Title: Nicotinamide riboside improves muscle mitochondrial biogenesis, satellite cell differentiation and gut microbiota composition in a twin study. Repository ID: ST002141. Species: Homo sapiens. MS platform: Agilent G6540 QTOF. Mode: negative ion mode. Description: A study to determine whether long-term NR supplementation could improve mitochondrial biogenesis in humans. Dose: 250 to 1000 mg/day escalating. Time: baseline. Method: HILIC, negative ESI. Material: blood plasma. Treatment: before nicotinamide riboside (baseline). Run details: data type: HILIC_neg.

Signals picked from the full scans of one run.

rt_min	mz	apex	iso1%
0.11	274.987	2.0e3	-
0.12	455.000	2.1e3	-
0.16	474.989	1.8e3	-
0.17	574.990	1.8e3	-
0.22	642.998	1.9e3	-
0.24	280.990	2.0e3	-
0.26	484.990	2.7e3	-
0.27	368.985	2.8e3	-
0.27	354.999	1.9e3	-
0.29	405.000	2.1e3	-
0.29	633.001	1.9e3	-
0.32	688.998	1.9e3	-
0.36	354.990	1.9e3	-
0.37	340.998	2.8e3	-
0.39	1141.226	3.5e3	-
0.39	1589.308	2.4e3	-
0.40	1409.265	8.0e3	-
0.40	1537.290	7.8e3	-
0.40	1205.238	4.3e3	-
0.41	1085.229	1.4e5	35
0.41	1149.241	1.2e5	33
0.41	1213.254	1.0e5	38
0.41	1277.266	8.5e4	40
0.41	1341.279	7.0e4	45
0.41	1405.291	5.9e4	48
0.41	1469.303	4.9e4	51
0.41	1533.316	3.9e4	46
0.41	1597.328	2.8e4	50
0.41	1025.192	1.5e4	33
0.41	1153.216	1.4e4	40
0.41	1089.203	1.3e4	47
0.41	1217.228	1.0e4	39
0.41	1281.240	9.4e3	-
0.41	1191.254	9.3e3	-
0.41	1049.246	8.0e3	-
0.41	1345.253	6.9e3	-
0.41	1319.278	6.7e3	-
0.41	1474.280	3.7e3	-
0.42	765.167	3.5e5	24
0.42	701.155	3.4e5	21
0.42	829.180	3.1e5	25
0.42	637.142	2.4e5	21
0.42	893.192	2.4e5	30
0.42	957.205	1.9e5	31
0.42	1021.217	1.6e5	33
0.42	743.166	2.8e4	-
0.42	679.153	2.7e4	-
0.42	807.178	2.7e4	-
0.42	871.192	2.3e4	-
0.42	935.203	2.0e4	-
0.42	999.217	1.7e4	-
0.42	729.184	1.6e4	-
0.42	897.166	1.6e4	27
0.42	793.197	1.5e4	-
0.42	961.179	1.4e4	31
0.42	833.154	1.4e4	29
0.42	1063.228	1.3e4	-
0.42	857.208	1.3e4	-
0.42	763.151	1.2e4	-
0.42	827.163	1.1e4	-
0.42	1127.240	1.1e4	-
0.42	665.172	1.1e4	-
0.42	769.141	9.7e3	25
0.42	1175.776	9.4e3	82
0.42	955.188	9.4e3	-
0.42	1019.200	9.0e3	-
0.42	985.233	8.5e3	-
0.42	699.138	7.9e3	-
0.42	569.133	5.1e3	-
0.42	342.989	2.7e3	-
0.42	368.990	2.5e3	-
0.42	404.998	2.2e3	-
0.43	573.129	9.8e4	20
0.43	615.140	1.9e4	-
0.43	509.116	1.4e4	-
0.43	705.129	5.4e3	-
0.43	601.157	5.0e3	-
0.43	160.842	2.1e3	-
0.43	641.116	1.8e3	-
0.44	334.988	1.9e3	-
0.45	344.987	2.6e3	-
0.45	637.000	2.3e3	-
0.45	290.998	2.1e3	-
0.46	259.000	2.7e3	-
0.46	280.987	2.6e3	-
0.46	336.990	2.6e3	-
0.46	709.000	2.1e3	-
0.46	516.990	2.0e3	-
0.46	632.998	2.0e3	-
0.49	676.999	2.3e3	-
0.50	293.176	2.3e3	-
0.50	725.000	1.8e3	-
0.51	617.002	1.9e3	-
0.52	342.988	2.6e3	-
0.52	592.998	2.0e3	-
0.54	426.989	2.7e3	-
0.54	286.986	1.9e3	-
0.55	658.998	1.9e3	-
0.56	334.988	2.1e3	-
0.59	547.000	2.0e3	-
